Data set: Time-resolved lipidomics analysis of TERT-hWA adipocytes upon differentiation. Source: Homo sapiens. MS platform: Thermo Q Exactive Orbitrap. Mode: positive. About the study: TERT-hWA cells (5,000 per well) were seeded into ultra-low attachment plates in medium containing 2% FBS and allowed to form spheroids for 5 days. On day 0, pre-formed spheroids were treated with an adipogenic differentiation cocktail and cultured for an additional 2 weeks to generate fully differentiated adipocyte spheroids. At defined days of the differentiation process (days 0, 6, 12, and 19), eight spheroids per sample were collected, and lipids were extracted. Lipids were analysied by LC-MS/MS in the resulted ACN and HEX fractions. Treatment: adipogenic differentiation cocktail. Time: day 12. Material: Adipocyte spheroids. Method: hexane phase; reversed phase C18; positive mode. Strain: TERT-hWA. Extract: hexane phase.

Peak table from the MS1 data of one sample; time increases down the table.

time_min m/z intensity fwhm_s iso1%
15.76 848.7378 1.3e5 43 -
15.76 651.8672 7.2e4 436 -
15.76 293.1734 4.5e4 32 -
15.76 352.2483 4.3e4 11 -
15.81 799.5072 1.5e5 13 -
15.81 783.5339 1.5e5 11 -
15.81 829.7279 1.1e5 29 65
15.81 743.5594 6.4e4 11 -
15.85 778.5775 2.3e5 16 62
15.85 547.4729 1.1e5 19 -
15.85 438.3492 5.1e4 37 -
15.90 815.6731 2.2e5 30 -
15.90 549.4883 2.2e5 16 40
15.90 821.7226 2.0e5 11 57
15.90 465.3777 5.5e4 110 -
15.90 719.8547 5.2e4 43 -
15.94 893.7215 3.7e5 64 57
15.94 817.6887 3.1e5 16 53
15.94 812.7338 3.0e5 16 52
15.94 810.7186 2.5e5 30 49
15.99 888.7655 4.1e5 88 55
15.99 462.1471 7.1e4 169 -
15.99 495.8344 4.8e4 21 -
15.99 394.3012 4.3e4 19 -
16.03 834.6402 8.5e4 11 -
16.03 776.6763 8.3e4 19 -
16.03 909.6934 6.4e4 51 -
16.03 267.1580 5.4e4 121 -
16.03 470.8125 5.2e4 59 -
16.03 429.3192 4.9e4 43 -
16.03 310.9131 4.8e4 115 -
16.08 883.6786 3.2e5 64 -
16.08 857.6629 2.3e5 38 59
16.08 838.6930 1.6e5 16 -
16.08 843.6482 1.2e5 11 -
16.08 892.7096 8.8e4 88 -
16.08 256.8507 6.8e4 186 -
16.12 812.6761 9.0e4 19 -
16.12 876.7690 8.4e4 65 -
16.12 845.6510 6.0e4 11 -
16.12 253.2163 5.9e4 70 -
16.16 794.7231 2.2e5 22 53
16.16 780.7075 1.5e5 19 53
16.16 437.3626 9.4e4 16 -
16.16 1105.8627 7.9e4 19 83
16.21 664.5880 1.4e5 19 46
16.21 810.6115 8.1e4 32 -
16.21 692.6194 6.2e4 11 -
16.21 709.8253 6.0e4 438 -
16.21 262.1652 5.6e4 96 -
16.21 313.2354 5.0e4 59 -
16.26 529.4621 3.1e5 19 38
16.26 669.5437 1.3e5 14 -
16.26 701.4098 5.5e4 43 -
16.30 878.7809 1.3e5 32 51
16.30 855.7055 8.1e4 27 -
16.30 446.8882 7.4e4 689 -
16.30 851.7542 5.9e4 24 -
16.30 906.8216 5.6e4 43 -
16.30 269.1748 4.9e4 51 -
16.34 820.7392 1.6e5 16 -
16.34 642.6038 1.1e5 13 -
16.34 817.7137 8.4e4 16 -
16.34 806.7229 8.0e4 11 -
16.34 641.8386 7.2e4 436 -
16.34 332.2063 5.6e4 38 -
16.39 809.6081 1.6e5 32 -
16.39 647.5590 1.4e5 19 -
16.39 852.7655 9.3e4 46 -
16.39 857.7197 8.1e4 16 -
16.39 914.7809 7.8e4 105 -
16.39 269.1363 5.8e4 107 -
16.39 299.1468 5.4e4 86 -
16.39 777.8130 4.6e4 30 -
16.44 819.6485 2.6e5 46 56
16.44 835.6228 8.0e4 38 -
16.48 864.7087 3.2e5 11 61
16.48 869.6641 2.7e5 11 57
16.48 885.6373 1.1e5 14 -
16.48 313.1620 5.9e4 41 -
16.48 271.1155 5.2e4 75 -
16.48 385.2924 4.6e4 19 -
16.53 843.6494 8.2e4 11 -
16.53 425.2152 7.7e4 374 -
16.53 849.7555 6.9e4 11 -
16.53 874.7468 6.4e4 11 -
16.53 450.3582 5.5e4 91 -
16.53 293.1739 4.5e4 22 -
16.57 776.6769 2.0e5 40 52
16.57 781.6327 1.4e5 30 51
16.61 383.3314 8.7e4 21 -
16.66 267.1579 5.9e4 46 -
16.66 604.7907 5.3e4 24 -
16.66 394.3018 5.2e4 30 -
16.70 745.5755 4.2e5 14 50
16.70 752.6776 3.9e5 16 46
16.70 299.1103 1.9e5 444 -
16.70 422.3268 8.6e4 433 -
16.70 470.8128 4.9e4 22 -
16.75 920.3125 1.9e5 14 -
16.75 921.3135 1.8e5 14 82
16.75 672.6276 1.5e5 14 -
16.75 650.6458 1.4e5 14 57
16.75 614.8192 1.3e5 740 -
16.75 919.7369 7.2e4 78 -
16.75 468.8155 5.7e4 40 -
16.75 286.2380 5.4e4 24 -
16.75 906.8214 4.7e4 16 -
16.75 288.1807 4.4e4 30 -
16.79 737.5742 2.7e5 11 40
16.79 732.6173 2.1e5 16 43
16.79 886.6981 1.7e5 19 -
16.79 913.7260 1.6e5 30 57
16.79 703.5855 1.5e5 16 45
16.79 336.1289 1.0e5 180 -
16.79 616.8161 9.2e4 436 -
16.79 554.4633 8.7e4 32 -
16.79 495.8343 4.9e4 40 -
16.84 755.6171 2.4e5 38 54
16.84 698.6303 2.1e5 22 50
16.84 348.9904 7.0e4 175 -
16.84 350.9873 6.0e4 43 -
16.84 311.2562 5.7e4 105 -
16.84 349.0604 5.4e4 30 -
16.84 366.2641 4.9e4 11 -
16.88 836.6570 2.9e5 14 60
16.88 862.6418 1.1e5 11 -
16.88 567.3219 6.9e4 374 -
16.88 771.5914 6.7e4 27 -
16.93 750.6620 3.9e5 54 54
16.93 887.7096 3.4e5 16 53
16.93 699.5979 1.0e5 14 -
16.97 814.6928 4.1e5 51 48
16.97 844.7068 2.2e5 19 -
16.97 940.6823 2.2e5 14 79
16.97 996.7447 1.6e5 14 65
17.02 1010.7601 2.6e5 16 66
17.02 838.8375 1.0e5 428 -
17.02 1185.9229 9.4e4 13 -
17.07 846.7543 3.5e5 11 50
17.07 832.7400 3.3e5 13 46
17.07 860.7706 3.3e5 16 61
17.07 519.4411 2.8e5 16 -
17.07 918.8115 2.5e5 62 58
17.07 916.7969 1.8e5 59 55
17.07 906.7768 1.5e5 13 -
17.07 735.6302 1.4e5 13 -
17.07 853.6096 1.4e5 11 73
17.07 547.4726 1.3e5 11 -
17.07 999.6093 1.1e5 11 -
17.07 513.4197 6.9e4 105 -
17.11 845.7195 4.1e5 16 46
17.11 790.7691 3.5e5 16 -
17.11 765.5793 1.5e5 143 -
17.11 795.7103 1.4e5 13 -
17.11 315.1780 9.5e4 360 -
17.11 812.7305 7.9e4 11 -
17.11 281.1651 6.1e4 191 -
17.11 284.9935 5.8e4 105 -
17.11 408.9171 5.1e4 16 -
17.15 887.6536 1.8e5 16 68
17.15 764.6190 1.5e5 22 -
17.15 924.6493 1.1e5 22 -
17.15 911.7089 1.0e5 68 69
17.15 443.3347 8.9e4 282 -
17.15 493.4254 8.4e4 11 -
17.15 344.1047 7.4e4 387 -
17.15 914.7787 5.9e4 13 -
17.15 272.2586 5.8e4 124 -
17.15 802.6931 5.6e4 30 -
17.15 251.1639 5.5e4 67 -
17.15 719.8551 5.2e4 108 -
17.15 262.1652 4.9e4 46 -
17.20 834.7536 2.2e5 30 56
17.20 764.7493 1.9e5 24 52
17.25 848.7688 3.7e5 30 55
17.25 822.7532 1.8e5 16 -
17.25 289.2738 1.4e5 471 -
17.25 521.4575 1.2e5 13 -
17.25 921.7518 1.2e5 65 70
17.25 270.2793 8.7e4 614 -
17.25 827.5900 7.9e4 22 -
17.29 921.8297 1.0e5 62 -
17.29 808.7388 9.4e4 11 -
17.29 765.6220 8.4e4 16 -
17.29 769.5586 7.0e4 22 -
17.33 861.6375 1.5e5 16 75
17.33 491.4095 8.2e4 13 -
17.33 1159.9090 7.4e4 19 -
17.33 883.7356 7.2e4 22 -
17.33 906.8232 5.9e4 51 -
17.33 388.2546 5.5e4 97 -
17.33 563.3695 5.4e4 35 -
17.43 982.7293 2.1e5 19 67
17.43 359.2406 1.4e5 341 -
17.43 274.8815 1.0e5 436 -
17.43 271.1155 5.1e4 38 -
17.43 271.2270 5.0e4 51 -
17.47 885.6715 4.2e5 14 60
17.47 908.7494 1.4e5 14 -
